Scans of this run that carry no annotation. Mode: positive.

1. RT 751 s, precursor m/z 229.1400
mz = 119.9697,123.0775,148.0775,163.9621,165.1273,181.9829,184.8916,187.0559,189.1157,225.1302,229.1403
Abundance = 0.046,0.068,0.066,0.088,0.063,0.063,0.061,0.039,0.046,0.046,1.000

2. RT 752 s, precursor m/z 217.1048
mz = 135.0542,151.9489,171.9477,174.1023,174.9561,217.1033
Abundance = 0.059,0.054,0.122,0.091,0.057,1.000

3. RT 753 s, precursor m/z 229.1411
mz = 119.9791,145.9482,163.0010,163.0880,163.9740,170.1133,181.9746,184.9008,187.1215,189.1083,190.0921,213.1142,227.1172,229.1393
Abundance = 0.063,0.056,0.099,0.086,0.079,0.043,0.079,0.096,0.079,0.096,0.040,0.076,0.079,1.000

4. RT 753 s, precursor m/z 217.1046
mz = 82.9460,90.9816,151.9324,174.9489
Abundance = 1.000,0.937,0.875,0.375

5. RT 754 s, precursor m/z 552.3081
mz = 95.0088,97.1031,106.0655,112.0367,115.9636,142.9381,152.0801,160.9518,166.9848,208.9581,249.1366,257.1504,273.2565,295.2752,317.3166,348.9520,385.4686,436.3426,465.5199,511.2838,512.2901,514.2772,529.2459,529.2863,530.2979,550.4528,550.5023,550.5907
Abundance = 0.066,0.072,0.080,0.061,0.063,0.909,0.061,0.061,0.069,0.102,0.063,0.074,0.080,0.069,0.072,0.072,0.116,0.063,0.074,1.000,0.196,0.063,0.074,0.198,0.198,0.063,0.157,0.069

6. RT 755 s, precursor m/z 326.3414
mz = 101.0786,123.1194,126.9732,150.0622,161.1287,201.0362,210.8862,213.8834,215.0570,220.8819,223.0555,228.9084,230.8764,233.9007,238.8723,242.2430,243.8855,261.8926,262.8964,263.8886,279.8998,284.9101,285.9153,286.3192,302.9289,303.8943,310.3313,326.3407
Abundance = 0.094,0.030,0.078,0.044,0.036,0.058,0.208,0.061,0.055,0.055,0.050,0.072,0.053,0.111,0.039,0.047,0.075,0.169,0.050,0.066,0.102,0.083,0.139,0.069,0.083,0.053,0.078,1.000

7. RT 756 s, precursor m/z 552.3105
mz = 84.0419,142.9400,144.9331,145.0853,148.1148,153.1446,225.9135,268.2235,271.2287,309.1652,338.8752,339.2890,355.0686,364.2833,373.1093,483.9877,497.4639,503.0599,509.4260,511.2840,512.2952,513.2750,529.3025,531.2930,538.0276,538.9902,549.4069,550.6342
Abundance = 0.046,1.000,0.054,0.050,0.056,0.048,0.050,0.050,0.069,0.050,0.054,0.052,0.054,0.048,0.054,0.054,0.052,0.067,0.050,0.767,0.308,0.208,0.125,0.048,0.064,0.060,0.050,0.123

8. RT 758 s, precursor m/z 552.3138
mz = 118.0871,133.9721,137.1399,142.9379,144.9366,160.9519,214.0136,223.1432,228.1729,229.0011,272.2983,283.2365,307.1803,313.2686,339.3844,356.2637,383.2150,385.7426,407.3575,472.0030,511.2850,512.2773,512.3194,529.2826,531.3541,550.4549,550.6302,552.3099
Abundance = 0.089,0.067,0.091,1.000,0.182,0.076,0.062,0.086,0.054,0.074,0.054,0.054,0.062,0.113,0.074,0.086,0.062,0.089,0.079,0.079,0.965,0.079,0.062,0.071,0.064,0.076,0.126,0.099

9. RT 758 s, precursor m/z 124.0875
mz = 83.0621,101.9486,124.0874
Abundance = 0.009,0.011,1.000

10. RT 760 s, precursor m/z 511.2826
mz = 81.0720,142.9386,145.1009,160.9507,225.0399,244.1768,254.2426,256.2576,263.0454,339.2940,340.1890,385.3814,401.3893,471.3548,508.3361,508.5763,509.3776,509.5801,511.2893
Abundance = 0.065,1.000,0.045,0.146,0.031,0.061,0.037,0.034,0.050,0.039,0.039,0.033,0.040,0.037,0.048,0.061,0.033,0.078,0.353

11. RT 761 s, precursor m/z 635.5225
mz = 107.0859,109.1021,135.1151,145.0986,181.1654,189.1605,211.1483,232.9067,271.2052,279.2336,294.2043,317.2204,343.2877,355.2684,459.4193,515.5085,525.4598,526.4695,543.4762,604.2715,617.5045,617.5339,632.4916,633.1478,633.4147,633.4946,633.9383,635.5135
Abundance = 0.235,0.231,0.167,0.240,0.154,0.271,0.213,0.181,0.149,0.204,0.158,0.145,0.167,0.154,0.190,0.253,0.529,0.570,0.806,0.158,0.167,0.222,0.534,0.208,0.199,1.000,0.158,0.937

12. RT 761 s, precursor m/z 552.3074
mz = 142.9394,151.1479,160.9488,161.1258,177.1643,254.2843,263.2332,282.3154,298.3732,308.1998,352.4006,369.0009,372.1057,373.1243,407.2493,457.3257,460.2078,497.2790,511.2820,511.8073,512.2888,513.4949,529.3043,549.2942,549.3514,550.4206,550.5585,550.6252
Abundance = 1.000,0.037,0.072,0.048,0.043,0.071,0.039,0.051,0.033,0.035,0.039,0.039,0.036,0.050,0.047,0.043,0.033,0.065,0.752,0.035,0.155,0.044,0.078,0.050,0.046,0.039,0.043,0.064

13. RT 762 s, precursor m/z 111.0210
mz = 79.0024,88.0045,93.0011,97.0064,98.0000,100.0137,106.0144
Abundance = 0.297,0.617,0.305,0.305,0.273,0.188,1.000

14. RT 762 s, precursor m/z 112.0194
mz = 84.9957,88.0063,89.0034,97.0112,100.0131,106.0099,107.0110,109.0187,109.1318,109.8699,110.0169
Abundance = 0.508,0.477,0.338,1.000,0.415,0.646,0.539,0.369,0.292,0.338,0.954

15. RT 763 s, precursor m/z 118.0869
mz = 94.9429,118.0872
Abundance = 0.053,1.000

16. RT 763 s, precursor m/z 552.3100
mz = 121.0683,137.1298,142.8693,142.9385,144.9317,145.0857,160.9433,200.8879,219.2091,282.2623,282.3160,349.2559,385.0388,441.2191,448.2840,465.5265,480.9803,497.2776,498.3442,511.2162,511.2816,512.2844,513.2857,513.3207,514.2813,529.2882,549.4399,550.6328
Abundance = 0.043,0.045,0.041,1.000,0.093,0.043,0.105,0.045,0.045,0.045,0.064,0.043,0.053,0.043,0.046,0.057,0.045,0.353,0.052,0.043,0.701,0.208,0.076,0.077,0.067,0.146,0.071,0.260

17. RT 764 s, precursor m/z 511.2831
mz = 142.9384,144.9335,148.1264,160.9496,283.2616,345.1671,382.3206,446.0236,473.3193,508.5620,508.6027,509.2234,509.2621,509.4091,511.2822
Abundance = 1.000,0.078,0.032,0.205,0.051,0.047,0.033,0.031,0.035,0.047,0.067,0.040,0.033,0.045,0.310

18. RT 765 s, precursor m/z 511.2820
mz = 142.9055,142.9384,147.1184,160.9577,161.1322,169.9892,188.9319,211.2023,251.0833,265.2692,266.2624,491.2432,508.3931,508.5814,509.3804,509.4568,509.5818,511.2886
Abundance = 0.047,1.000,0.030,0.063,0.030,0.041,0.032,0.034,0.033,0.035,0.033,0.030,0.030,0.041,0.043,0.030,0.064,0.130

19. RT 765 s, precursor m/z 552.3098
mz = 123.0411,130.0634,142.9386,144.9426,183.9700,223.0590,237.2257,240.2597,282.2797,282.3152,301.7342,384.7298,418.9940,464.4942,498.2379,498.2784,505.4771,506.4641,511.2833,512.2904,513.2880,525.8902,529.2885,530.2822,531.5054,536.9923,549.3975,550.6307
Abundance = 0.042,0.040,1.000,0.030,0.040,0.033,0.047,0.034,0.036,0.036,0.045,0.061,0.033,0.034,0.032,0.037,0.032,0.034,0.399,0.079,0.037,0.040,0.078,0.036,0.036,0.041,0.032,0.115

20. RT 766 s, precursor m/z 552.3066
mz = 86.1070,142.9387,144.9333,151.1085,160.9487,177.0172,226.2519,254.2840,269.0333,270.9110,282.3162,299.2795,301.0052,369.3419,498.8444,500.7169,511.2068,511.2872,512.2899,513.2953,513.5106,529.3032,530.2949,534.4650,549.4644,550.6205,552.3141
Abundance = 0.033,1.000,0.052,0.033,0.031,0.033,0.045,0.035,0.034,0.050,0.157,0.044,0.034,0.043,0.031,0.050,0.035,0.484,0.098,0.047,0.040,0.062,0.058,0.035,0.040,0.165,0.043

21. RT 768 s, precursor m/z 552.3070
mz = 96.0142,109.1018,123.1189,142.9383,144.9337,160.9458,225.0495,226.2441,231.0293,251.2550,254.2809,272.8292,333.3156,352.4084,388.7883,390.1617,470.8412,511.1451,511.2831,511.5473,513.2690,522.4238,528.0107,529.2980,531.5193,549.1857,549.4144,550.4764
Abundance = 0.061,0.076,0.061,1.000,0.073,0.070,0.082,0.070,0.091,0.076,0.132,0.091,0.120,0.108,0.082,0.067,0.064,0.111,0.872,0.067,0.064,0.064,0.067,0.246,0.126,0.061,0.178,0.067

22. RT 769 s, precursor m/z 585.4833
mz = 95.0889,124.0948,166.9257,175.1464,219.1006,259.1606,270.2385,275.1669,276.1783,288.2588,290.2986,435.8799,443.3482,481.3299,503.4018,534.2919,563.5388,564.5493,565.4879,570.4984,582.3797,582.4335,582.5478,582.6334,582.8705,583.2500,583.4547,585.4805
Abundance = 0.027,0.034,0.033,0.029,0.029,0.029,0.076,0.034,0.057,0.029,0.043,0.049,0.080,0.043,0.037,0.038,0.034,0.027,0.030,0.029,0.149,0.109,0.114,0.027,0.031,0.038,0.322,1.000

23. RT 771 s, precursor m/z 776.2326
mz = 207.0331,223.0600,225.0432,281.0537,285.0132,299.0582,300.0601,331.2752,341.0134,355.0692,356.0107,356.0718,357.0652,359.0302,371.1000,372.1040,429.0887,431.0992,445.1219,447.1241,448.1126,503.1032,504.1053,519.1417,605.4548,621.4173,774.5504,776.2300
Abundance = 0.080,0.283,0.216,0.103,0.087,0.359,0.170,0.085,0.143,0.559,0.083,0.246,0.177,0.287,1.000,0.248,0.092,0.156,0.179,0.092,0.115,0.097,0.126,0.090,0.083,0.094,0.126,0.212

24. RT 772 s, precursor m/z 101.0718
mz = 91.0144,97.0110,98.0078,101.0721
Abundance = 0.063,0.055,0.053,1.000

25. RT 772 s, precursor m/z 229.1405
mz = 161.0716,168.1386,171.0764,184.8884,189.0977,211.1194,229.1403
Abundance = 0.064,0.047,0.047,0.123,0.064,0.128,1.000

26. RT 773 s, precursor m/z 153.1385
mz = 136.1031,153.1384
Abundance = 0.116,1.000

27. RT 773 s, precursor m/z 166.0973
mz = 80.9445,83.0559,85.0781,108.0392,124.0871,125.0812,126.1045,137.0721,139.1277,148.0906,149.0777,166.0991
Abundance = 0.101,0.057,0.042,0.030,0.315,0.044,0.049,0.067,0.084,0.062,0.049,1.000

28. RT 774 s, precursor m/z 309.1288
mz = 100.0793,115.1119,117.0676,176.0656,194.0713,227.1323,236.1148,239.0246,245.2311,264.1429,264.2415,288.1053,290.2542,307.1008,307.2234,309.1324
Abundance = 0.091,0.063,0.127,0.107,0.099,0.091,0.083,0.115,0.103,0.139,0.075,0.095,0.067,0.052,0.067,1.000

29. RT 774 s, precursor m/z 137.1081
mz = 79.0233,109.0774,117.9603,137.1097
Abundance = 0.089,0.143,0.068,1.000

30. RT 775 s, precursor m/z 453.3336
mz = 125.0957,179.0737,187.0381,188.0404,195.0887,205.0427,226.8912,227.1957,242.0972,268.7398,284.8137,289.1295,317.9087,318.7809,335.1592,336.0592,380.3012,382.7589,382.8087,386.8026,388.7793,389.8269,391.2950,401.1991,409.2196,410.0880,437.3439,453.3322
Abundance = 0.022,0.022,0.464,0.054,0.018,0.042,0.019,0.016,0.027,0.027,0.019,0.022,0.031,0.016,0.021,0.017,0.020,0.029,0.029,0.027,0.023,0.033,0.020,0.022,0.017,0.022,0.021,1.000

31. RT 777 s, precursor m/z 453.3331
mz = 95.0656,97.0439,123.1160,139.0733,187.0357,188.0413,205.0439,218.9344,245.1705,248.1623,284.8133,297.7169,299.3045,315.1145,409.6967,411.3237,416.1874,447.7216,453.3309
Abundance = 0.033,0.018,0.030,0.029,0.567,0.051,0.024,0.021,0.032,0.027,0.023,0.041,0.029,0.036,0.031,0.031,0.020,0.023,1.000

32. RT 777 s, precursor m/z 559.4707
mz = 97.1053,101.0726,133.0682,133.0979,159.1166,218.9686,246.2012,247.2489,257.1391,303.2928,399.3633,419.3192,419.3863,447.0602,487.3862,499.4758,502.3351,519.3560,541.4850,542.4800,543.4747,545.4891,556.4180,556.4615,556.5216,557.4573,557.5406,559.4662
Abundance = 0.086,0.042,0.060,0.053,0.041,0.042,0.034,0.053,0.034,0.041,0.039,0.037,0.041,0.034,0.042,0.055,0.045,0.041,0.034,0.086,0.049,0.081,0.084,0.063,0.041,0.199,0.042,1.000

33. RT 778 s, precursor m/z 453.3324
mz = 91.1185,118.0832,186.9989,187.0357,188.0329,204.9769,205.0501,347.1876,410.9791,414.3684,434.4310,435.1904,451.0926,451.3127,451.4105,453.3338
Abundance = 0.139,0.100,0.097,0.926,0.084,0.065,0.068,0.074,0.065,0.078,0.078,0.097,0.061,0.039,0.091,1.000

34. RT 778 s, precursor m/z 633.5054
mz = 135.1209,171.1157,235.1317,236.1320,265.9762,266.2794,268.2994,321.2405,321.2780,356.0696,373.3586,379.2531,394.2467,417.3738,421.3693,467.3971,493.4644,497.3960,511.4454,515.4729,527.4825,543.4904,571.5098,630.4658,630.5145,631.4913,631.5382,633.5068
Abundance = 0.045,0.048,0.204,0.047,0.043,0.045,0.050,0.055,0.051,0.053,0.063,0.047,0.060,0.050,0.098,0.051,0.056,0.048,0.043,0.058,0.093,0.043,0.043,0.100,0.568,0.123,0.076,1.000

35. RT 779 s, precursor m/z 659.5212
mz = 101.0696,116.0363,125.0897,140.1071,145.0945,161.0974,199.0320,235.1288,236.1285,342.8468,421.2755,421.3970,517.4338,523.4666,555.3823,585.4850,589.5182,595.0281,618.4333,639.5347,656.4884,656.5283,657.3509,657.4042,657.4567,657.5018,657.5427,659.5246
Abundance = 0.057,0.047,0.049,0.040,0.049,0.042,0.051,0.113,0.054,0.062,0.052,0.071,0.047,0.044,0.044,0.072,0.062,0.044,0.042,0.062,0.084,0.049,0.067,0.076,0.088,0.281,0.332,1.000

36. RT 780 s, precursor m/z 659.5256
mz = 81.0689,97.0393,270.2321,337.1315,339.1873,349.9855,360.9204,375.2516,403.2528,413.2212,421.2733,425.3336,451.2761,483.2879,519.4178,520.4024,567.4784,569.4906,627.4406,639.5255,641.5046,656.4415,656.5229,657.3664,657.4441,657.5070,657.5338,659.5236
Abundance = 0.042,0.047,0.040,0.040,0.058,0.047,0.044,0.042,0.042,0.042,0.075,0.045,0.048,0.050,0.058,0.054,0.067,0.059,0.059,0.044,0.067,0.062,0.207,0.048,0.075,0.244,0.266,1.000

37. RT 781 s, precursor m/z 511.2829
mz = 83.0863,139.1456,142.9384,149.1354,174.9888,183.0313,198.9674,204.0795,236.8856,239.2368,254.2465,256.2643,268.9307,271.3095,282.2772,368.4030,383.2572,398.7704,406.2861,449.2585,474.4551,488.8063,493.4759,494.4739,508.2705,508.5870,509.5903,511.2777
Abundance = 0.053,0.053,1.000,0.063,0.055,0.043,0.048,0.043,0.060,0.048,0.041,0.055,0.041,0.045,0.043,0.055,0.053,0.050,0.041,0.043,0.043,0.045,0.060,0.046,0.057,0.113,0.046,0.225

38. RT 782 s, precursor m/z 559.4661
mz = 97.1050,102.1299,149.1327,169.0505,174.0943,196.2461,199.2073,235.1329,256.1538,258.1622,258.2108,265.2595,275.1598,280.2682,300.0529,338.1375,379.3159,388.3737,430.3831,538.5195,544.5231,545.4930,556.3109,556.4296,556.5297,557.4567,557.5315,559.4685
Abundance = 0.040,0.032,0.035,0.026,0.028,0.030,0.032,0.038,0.031,0.038,0.029,0.026,0.054,0.036,0.029,0.028,0.026,0.029,0.028,0.092,0.044,0.036,0.038,0.028,0.135,0.129,0.033,1.000

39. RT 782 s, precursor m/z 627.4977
mz = 83.0893,151.1122,165.1272,179.1076,223.0702,227.0465,251.1002,279.2287,280.2299,291.1963,302.1768,309.2902,329.2471,347.1618,355.0623,453.3640,488.4319,590.5780,609.4924,610.4873,611.4977,612.4792,624.0983,625.3459,625.3958,625.4271,625.4828,627.4919
Abundance = 0.042,0.056,0.031,0.046,0.039,0.035,0.051,0.037,0.044,0.037,0.031,0.041,0.031,0.032,0.032,0.036,0.037,0.042,0.111,0.037,0.081,0.037,0.035,0.054,0.091,0.101,0.646,1.000

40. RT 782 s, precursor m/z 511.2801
mz = 82.9450,93.0736,139.1505,142.9392,144.9383,160.9495,217.1956,222.1041,236.2353,237.2433,251.2621,253.0744,256.0243,264.2711,491.1597,492.4814,493.4889,508.5159,508.5635,508.6094,509.5673,511.2814
Abundance = 0.033,0.043,0.031,1.000,0.039,0.043,0.043,0.036,0.090,0.042,0.031,0.033,0.056,0.075,0.043,0.108,0.042,0.039,0.093,0.034,0.053,0.247

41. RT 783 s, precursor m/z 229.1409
mz = 148.0824,150.0645,162.0993,162.9960,163.9675,184.8928,186.9823,229.1384
Abundance = 0.065,0.091,0.068,0.072,0.106,0.072,0.053,1.000

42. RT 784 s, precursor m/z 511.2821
mz = 107.0849,115.0639,142.9375,178.0390,236.2382,242.2818,250.2580,253.2713,254.2449,257.0391,264.2649,282.1952,282.2316,342.7807,350.2010,429.3329,464.3693,468.3240,472.9551,485.9070,491.4335,492.1656,492.4786,493.4829,508.5722,509.3360,509.5995,511.2804
Abundance = 0.058,0.054,1.000,0.052,0.220,0.052,0.052,0.048,0.100,0.046,0.062,0.104,0.054,0.066,0.046,0.046,0.058,0.068,0.054,0.058,0.054,0.074,0.485,0.122,0.106,0.068,0.102,0.461

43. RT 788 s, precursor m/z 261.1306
mz = 90.9787,136.0758,148.0040,220.1087,232.8880,233.8991,242.1789,256.8834,261.1342
Abundance = 0.133,0.129,0.096,0.125,0.083,0.117,0.104,0.067,1.000

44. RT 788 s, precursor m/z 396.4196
mz = 81.0734,90.9766,121.1028,172.1630,200.2031,215.1353,254.0518,265.8952,274.1859,313.3365,349.3229,372.2148,394.3952,396.4158
Abundance = 0.044,0.053,0.061,0.105,0.063,0.033,0.053,0.039,0.042,0.059,0.061,0.053,0.046,1.000

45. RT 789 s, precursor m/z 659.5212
mz = 106.0522,145.0594,152.1508,193.1604,251.2388,253.2831,254.2410,276.2125,289.2343,292.2674,308.2527,309.2700,310.2661,319.3083,330.2363,379.2867,396.2785,431.8586,509.1792,551.2879,567.4875,656.4915,656.5341,656.5851,657.3685,657.4606,657.5413,659.5268
Abundance = 0.040,0.069,0.048,0.042,0.073,0.055,0.042,0.040,0.051,0.046,0.099,0.061,0.063,0.051,0.058,0.049,0.040,0.064,0.040,0.066,0.049,0.109,0.295,0.070,0.051,0.075,0.193,1.000

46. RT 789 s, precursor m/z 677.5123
mz = 142.9191,142.9383,263.9088,264.8426,266.8363,311.8571,331.2686,340.1497,348.2208,348.2576,431.3529,435.2825,436.2792,484.2424,511.2802,571.5215,590.4819,590.5175,608.4620,629.4451,632.9945,661.9538,673.5186,673.5604,674.5170,675.4737,675.5281,677.5068
Abundance = 0.033,0.111,0.024,0.022,0.025,0.024,0.027,0.029,0.025,0.032,0.020,0.044,0.035,0.022,0.037,0.032,0.032,0.020,0.033,0.022,0.023,0.031,0.047,0.036,0.067,0.110,0.149,1.000

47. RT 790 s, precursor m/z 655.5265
mz = 81.0722,106.0516,109.1019,117.0667,122.9396,163.0688,168.1393,168.8901,228.1794,233.2320,251.2324,264.8485,280.2681,308.2558,309.2645,322.3579,326.2647,330.2551,395.2892,413.2981,550.4858,551.4795,637.5143,652.4201,652.4908,653.4618,653.5162,655.5178
Abundance = 0.090,0.134,0.093,0.090,0.110,0.090,0.087,0.137,0.096,0.093,0.107,0.107,0.170,0.436,0.197,0.096,0.119,0.311,0.245,0.173,0.206,0.107,0.197,0.152,0.215,0.194,0.785,1.000

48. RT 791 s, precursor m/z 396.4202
mz = 84.0833,85.1031,133.0293,145.1419,184.1189,185.8914,190.8996,208.9189,226.9485,230.2433,234.1786,269.8943,301.1610,328.0890,329.1609,338.1550,349.2728,371.8053,372.4515,372.6641,374.7155,394.2560,394.3019,396.4199
Abundance = 0.082,0.096,0.067,0.035,0.073,0.035,0.061,0.085,0.152,0.135,0.056,0.073,0.044,0.094,0.070,0.058,0.073,0.050,0.032,0.032,0.035,0.044,0.050,1.000

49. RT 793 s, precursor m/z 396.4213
mz = 90.9775,119.0520,139.1479,162.0475,176.0676,199.0561,208.1838,226.9566,246.7661,248.1520,268.3027,275.2000,279.1229,347.0904,379.3166,380.3152,381.2314,392.0098,394.2645,396.4216
Abundance = 0.088,0.134,0.081,0.049,0.099,0.064,0.085,0.067,0.049,0.095,0.113,0.081,0.092,0.106,0.131,0.081,0.060,0.110,0.110,1.000

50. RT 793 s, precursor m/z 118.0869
mz = 116.9488,116.9709,117.9801,118.0633,118.0864,118.1255
Abundance = 0.055,0.180,0.070,0.110,1.000,0.105

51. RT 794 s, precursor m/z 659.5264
mz = 105.0720,106.0662,161.1311,163.1506,174.1369,235.1302,251.2382,277.1411,321.2473,325.0151,326.2631,340.8009,365.2743,367.1994,379.1132,518.5200,519.3332,567.4848,569.5053,570.5005,612.2062,639.1959,646.7859,656.4532,656.5169,657.5093,657.5403,659.5225
Abundance = 0.040,0.037,0.038,0.042,0.037,0.046,0.082,0.043,0.068,0.038,0.042,0.037,0.046,0.037,0.063,0.049,0.049,0.045,0.052,0.043,0.043,0.042,0.055,0.063,0.345,0.275,0.291,1.000

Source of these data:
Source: Mus musculus
MS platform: maXis
This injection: material: feces; time: 6 months; extract: ethanol-water (9:1); antibiotics: none; genotype: Iga knockout; strain: C57Bl/6; health: T1d, NASH driven HCC, no IgA; method: reverse phase C18, ESI positive, maXis Impact HD; treatment: high-fat diet
Project: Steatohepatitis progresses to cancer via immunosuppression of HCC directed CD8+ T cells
